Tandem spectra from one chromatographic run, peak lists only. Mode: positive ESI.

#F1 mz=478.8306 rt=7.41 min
(89.0594 13.8)
(98.9830 26.7)
(175.0970 10.5)
(177.1133 9.4)
(189.1630 8.1)
(199.1705 9.0)
(232.1288 11.4)
(233.1749 6.8)
(239.2115 7.0)
(239.2375 12.9)
(255.2311 87.5)
(256.2411 13.6)
(283.2618 100.0)
(284.2704 16.0)
(292.9277 7.0)
(461.4927 7.4)
(475.7654 7.0)
(477.3108 14.2)

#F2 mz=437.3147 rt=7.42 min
(89.0609 39.0)
(98.9845 62.0)
(102.0695 8.6)
(109.0996 8.9)
(120.0775 9.6)
(133.0848 23.2)
(146.0945 18.0)
(155.0966 8.6)
(168.1094 9.9)
(177.1067 11.4)
(178.1150 13.6)
(239.2389 9.1)
(283.2624 100.0)
(284.2644 25.4)
(291.1990 10.1)
(377.2714 11.9)
(434.7801 13.8)
(435.2917 17.5)

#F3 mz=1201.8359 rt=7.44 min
(155.0833 4.1)
(197.1212 3.6)
(253.1972 3.7)
(459.3147 4.5)
(661.4509 4.1)
(769.5016 4.4)
(772.4474 3.7)
(814.0430 5.0)
(994.4979 3.9)
(1079.6885 4.0)
(1114.1206 3.7)
(1141.2463 3.6)
(1141.6035 5.3)
(1142.0433 4.3)
(1143.5446 7.2)
(1197.8975 6.6)
(1198.8850 12.2)
(1201.8375 100.0)

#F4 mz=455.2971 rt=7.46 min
(98.9842 7.6)
(119.0827 3.3)
(133.0876 3.0)
(137.0110 3.6)
(178.9415 6.0)
(192.1062 3.4)
(193.1226 4.4)
(200.1785 4.1)
(239.1528 3.6)
(257.2354 3.6)
(275.2770 4.3)
(329.2357 3.4)
(343.0847 3.4)
(365.8426 3.1)
(375.7909 3.3)
(453.2368 3.5)
(453.3192 3.8)
(455.2976 100.0)

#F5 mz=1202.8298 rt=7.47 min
(85.0622 7.6)
(119.0937 9.2)
(446.1683 9.2)
(541.4513 7.8)
(543.4126 7.6)
(573.3595 8.3)
(601.4231 10.6)
(719.4894 9.9)
(721.4584 9.7)
(722.9122 9.0)
(724.4998 7.6)
(792.0473 11.5)
(997.5496 9.4)
(1039.6327 10.1)
(1050.6224 7.8)
(1060.2932 7.6)
(1200.7909 8.0)
(1202.8428 100.0)

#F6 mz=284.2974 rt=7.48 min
(85.0991 16.1)
(115.0534 11.6)
(139.0085 13.4)
(140.1398 12.1)
(199.1696 9.8)
(220.9483 9.4)
(235.2396 15.2)
(242.2820 21.4)
(247.2412 11.6)
(284.2940 100.0)

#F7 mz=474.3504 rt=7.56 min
(85.0997 3.3)
(95.0850 3.1)
(98.9836 5.5)
(115.0737 2.7)
(133.0871 3.1)
(194.1904 3.8)
(212.9523 2.7)
(215.1236 2.6)
(283.2636 100.0)
(284.2636 25.3)
(309.2677 3.3)
(420.1354 2.5)
(435.3594 2.2)
(471.3250 5.3)
(471.3916 4.1)
(472.2794 3.0)
(472.3445 3.8)
(474.3474 8.0)

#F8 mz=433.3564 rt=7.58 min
(98.9830 27.0)
(125.1211 1.9)
(177.1095 2.8)
(193.0829 2.1)
(194.9906 2.5)
(213.0035 1.6)
(239.2263 1.8)
(255.2374 2.1)
(277.7965 1.8)
(282.9076 2.4)
(283.2165 3.5)
(283.2627 100.0)
(284.2669 22.6)
(285.2477 2.3)
(336.1292 1.6)
(375.2944 2.3)
(410.2783 1.9)
(431.1708 1.9)

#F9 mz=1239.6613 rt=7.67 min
(175.1315 10.5)
(234.1773 15.4)
(299.2773 8.4)
(303.2111 9.7)
(465.3491 8.0)
(789.9342 8.8)
(939.5332 8.4)
(999.5624 10.1)
(1083.7148 8.0)
(1119.6146 8.4)
(1120.6150 12.8)
(1179.6288 25.5)
(1180.6207 8.2)
(1181.6637 9.1)
(1235.6322 9.1)
(1236.6516 9.1)
(1237.6584 24.2)
(1239.6609 100.0)

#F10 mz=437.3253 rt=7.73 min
(85.1061 2.2)
(93.0691 1.5)
(95.0813 1.5)
(98.0077 2.5)
(98.9834 29.2)
(116.9955 7.9)
(137.0605 1.6)
(187.1466 1.2)
(214.0660 1.3)
(224.2030 1.5)
(235.9917 1.4)
(267.1721 3.3)
(377.2520 1.2)
(379.3216 1.5)
(415.2626 1.3)
(427.2734 1.5)
(435.3069 3.8)
(437.3235 100.0)

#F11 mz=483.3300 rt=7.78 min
(81.0305 4.1)
(83.0846 4.1)
(109.1013 3.8)
(111.1148 6.4)
(113.1351 7.2)
(127.1503 3.3)
(134.0860 4.1)
(153.1681 7.8)
(155.1797 3.4)
(164.1083 3.3)
(167.1850 4.2)
(221.8901 3.6)
(239.2785 3.4)
(313.2785 6.9)
(361.3059 4.0)
(396.0227 3.6)
(481.3545 83.2)
(483.3308 100.0)

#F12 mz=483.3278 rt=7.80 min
(85.1008 6.7)
(89.0650 3.7)
(97.1027 3.9)
(102.0793 3.2)
(113.1333 10.5)
(116.9872 3.9)
(125.1263 3.5)
(127.1463 4.4)
(139.1496 4.8)
(141.1674 5.9)
(155.1799 3.3)
(254.2894 3.4)
(309.3522 3.4)
(401.1911 3.1)
(480.5381 3.8)
(481.2810 3.6)
(481.3495 100.0)
(483.3295 69.1)

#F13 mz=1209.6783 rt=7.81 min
(187.1482 12.8)
(231.1804 10.0)
(265.1816 12.0)
(569.3943 11.8)
(669.6038 10.2)
(729.5157 11.5)
(776.8892 10.2)
(850.5610 10.2)
(1053.6925 28.4)
(1087.6255 11.0)
(1089.6467 16.9)
(1149.6676 10.5)
(1150.6348 13.5)
(1178.0846 12.8)
(1206.5972 11.0)
(1206.6888 12.3)
(1207.6987 32.2)
(1209.6765 100.0)

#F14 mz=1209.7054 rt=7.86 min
(117.0730 37.4)
(197.1345 66.4)
(747.0495 44.9)
(751.9896 33.6)
(769.4341 34.6)
(827.4965 34.6)
(836.5119 34.6)
(969.5861 54.2)
(1054.7240 34.6)
(1055.7021 70.1)
(1056.6982 72.0)
(1057.7031 43.0)
(1089.6173 45.8)
(1149.6444 75.7)
(1150.6619 51.4)
(1206.6367 34.6)
(1206.7216 37.4)
(1207.6865 100.0)

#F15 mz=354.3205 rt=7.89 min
(75.0261 17.1)
(77.0051 15.4)
(79.0189 16.4)
(83.9579 9.8)
(85.0500 12.8)
(93.0358 10.5)
(101.0418 14.8)
(117.0728 39.0)
(131.0909 22.3)
(137.0770 18.0)
(145.1022 10.2)
(311.1916 10.2)
(313.2953 19.7)
(314.2965 15.1)
(331.3025 100.0)
(332.3085 40.3)
(349.2959 14.4)
(354.3174 41.0)

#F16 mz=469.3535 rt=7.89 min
(121.1028 4.9)
(125.1284 3.1)
(131.0717 3.6)
(151.0982 3.9)
(165.1620 2.8)
(171.1391 8.6)
(227.2047 12.4)
(246.1901 3.0)
(299.2475 2.8)
(299.8116 3.0)
(311.2972 5.8)
(315.3389 3.1)
(349.3068 6.9)
(466.3266 7.1)
(466.5275 10.2)
(467.5327 7.3)
(467.5610 6.2)
(469.3521 100.0)

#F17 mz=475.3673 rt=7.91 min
(89.0584 19.5)
(98.9868 8.9)
(99.0828 4.7)
(107.0780 3.8)
(115.1122 9.8)
(133.0849 29.0)
(134.0872 7.2)
(171.1368 12.0)
(177.1122 9.2)
(199.1627 5.6)
(227.2009 11.4)
(283.2637 7.2)
(311.2937 100.0)
(312.3029 22.8)
(313.3020 6.2)
(324.3310 4.1)
(444.1725 4.0)
(473.3026 10.2)

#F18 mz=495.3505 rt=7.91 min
(89.0592 22.4)
(95.0844 1.9)
(131.0690 1.9)
(133.0853 26.7)
(134.0908 2.1)
(146.0953 1.3)
(155.1002 3.1)
(177.1113 12.2)
(178.1146 2.7)
(199.1268 1.4)
(219.1211 1.4)
(221.1389 4.1)
(227.2017 1.3)
(267.2628 1.4)
(311.2951 100.0)
(312.2986 20.9)
(313.3038 1.8)
(484.3358 1.9)

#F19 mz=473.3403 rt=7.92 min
(83.0851 3.5)
(85.1028 3.5)
(89.0599 18.6)
(95.0859 4.7)
(109.1029 2.7)
(117.0911 4.1)
(133.0849 22.0)
(143.1056 2.4)
(171.1377 2.6)
(177.1129 15.3)
(199.1248 4.5)
(221.1370 3.6)
(265.1660 3.6)
(267.2712 2.6)
(311.2945 100.0)
(312.3004 15.8)
(470.3523 3.9)
(471.3318 4.8)

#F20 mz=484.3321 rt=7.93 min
(81.0314 1.8)
(85.0978 1.9)
(89.0598 4.6)
(95.0849 1.9)
(97.1008 2.2)
(109.1023 3.3)
(111.1177 2.7)
(133.0863 6.0)
(177.1126 5.3)
(188.1009 1.8)
(232.1312 2.5)
(249.2566 2.1)
(267.2672 9.8)
(311.2947 100.0)
(312.2970 23.8)
(313.3017 2.7)
(321.2357 2.1)
(351.1991 2.3)

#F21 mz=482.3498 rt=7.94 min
(83.0873 3.7)
(89.0584 11.6)
(95.0838 5.4)
(133.0854 11.7)
(144.0763 5.4)
(149.1374 2.8)
(177.1082 3.6)
(199.1703 3.8)
(232.1259 2.9)
(239.1451 3.1)
(267.2693 4.8)
(311.2943 100.0)
(312.2982 18.6)
(313.2703 3.2)
(351.2022 5.3)
(377.2164 4.2)
(480.5554 5.4)
(480.8103 3.3)

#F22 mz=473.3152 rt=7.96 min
(85.0998 8.5)
(89.0585 21.4)
(109.0997 9.2)
(133.0829 8.1)
(173.1531 5.9)
(177.1140 9.1)
(180.1467 5.3)
(199.1242 7.4)
(221.1395 7.9)
(233.1777 4.9)
(283.2599 7.1)
(299.2679 5.2)
(311.2972 100.0)
(312.2965 28.2)
(407.0078 4.9)
(433.3000 4.9)
(471.3330 13.4)
(473.3140 58.4)

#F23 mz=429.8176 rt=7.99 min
(81.0685 8.3)
(87.0414 8.5)
(89.0598 25.8)
(109.1069 7.8)
(118.0873 6.4)
(123.1177 10.4)
(133.0857 33.9)
(155.0202 7.1)
(177.1118 16.6)
(199.1289 6.9)
(214.9810 6.6)
(221.1430 14.2)
(267.2694 9.7)
(311.2952 100.0)
(312.2988 14.7)
(313.3052 13.5)
(371.2320 6.9)
(427.2917 10.0)

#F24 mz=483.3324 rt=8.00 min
(81.0306 11.0)
(87.0454 8.3)
(102.0735 13.1)
(129.0542 9.3)
(217.1431 8.6)
(231.1951 6.9)
(233.1779 12.8)
(239.2745 10.3)
(311.3080 15.2)
(313.2737 10.7)
(407.3288 8.3)
(462.3565 8.6)
(467.4018 13.1)
(480.5670 7.9)
(481.3531 8.3)
(481.4788 7.2)
(481.5479 10.3)
(483.3304 100.0)

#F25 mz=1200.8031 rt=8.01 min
(118.0861 59.1)
(133.0849 52.1)
(179.0909 45.0)
(241.1252 47.9)
(252.1526 60.5)
(265.1644 43.6)
(338.2688 57.7)
(580.4229 50.7)
(659.4907 61.9)
(789.5346 100.0)
(790.5290 78.8)
(791.5769 49.3)
(894.5873 43.6)
(899.5588 42.2)
(961.0916 52.1)
(963.5516 45.0)
(1109.6353 52.1)
(1154.7811 46.5)

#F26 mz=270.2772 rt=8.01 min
(83.0837 100.0)
(85.1009 71.9)
(99.1155 93.7)
(252.2674 59.4)

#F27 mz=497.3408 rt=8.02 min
(271.3195 1.7)
(311.2042 2.4)
(311.2923 2.6)
(312.2986 2.2)
(317.3282 1.3)
(330.8212 1.3)
(439.3399 1.7)
(449.3842 1.5)
(453.7567 1.6)
(476.4071 1.6)
(494.4194 2.4)
(494.5710 8.3)
(495.3257 1.2)
(495.5692 4.0)
(497.3462 100.0)

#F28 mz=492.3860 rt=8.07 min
(96.0900 5.6)
(99.0791 5.3)
(137.0946 6.9)
(140.9845 8.4)
(161.1293 7.4)
(187.0554 5.6)
(215.9916 5.1)
(238.8844 6.1)
(261.2484 9.2)
(283.2631 22.9)
(284.2759 10.9)
(311.2916 100.0)
(312.2966 26.2)
(325.1338 7.6)
(376.1895 6.9)
(429.3771 5.3)
(430.3742 10.9)
(492.3827 6.6)

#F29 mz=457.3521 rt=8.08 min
(96.0839 8.8)
(117.0931 6.2)
(120.0816 10.1)
(137.1290 7.3)
(209.8735 9.1)
(309.2844 6.2)
(311.2943 72.6)
(312.3011 46.6)
(314.2894 4.4)
(335.2960 6.0)
(347.1437 6.2)
(411.2675 6.2)
(437.3875 5.7)
(455.3298 9.3)
(457.3519 100.0)

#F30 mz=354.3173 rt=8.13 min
(79.0270 11.1)
(89.0430 8.5)
(93.0395 8.2)
(95.0157 10.5)
(95.0847 8.8)
(97.0482 7.6)
(111.1213 11.1)
(131.0889 9.4)
(147.0838 9.1)
(227.2211 7.6)
(285.1395 8.8)
(313.2449 8.5)
(313.2918 57.9)
(326.3894 9.6)
(331.3022 100.0)
(332.2792 8.2)
(332.3130 38.0)
(354.3212 56.2)

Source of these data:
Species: Homo sapiens
Mass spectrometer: maXis
Study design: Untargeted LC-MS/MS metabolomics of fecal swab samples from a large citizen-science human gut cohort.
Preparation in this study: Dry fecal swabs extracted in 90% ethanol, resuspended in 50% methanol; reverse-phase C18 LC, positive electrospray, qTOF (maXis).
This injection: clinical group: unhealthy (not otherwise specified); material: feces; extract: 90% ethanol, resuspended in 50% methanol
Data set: AmericanGut3K dataset
Keywords: Fecal
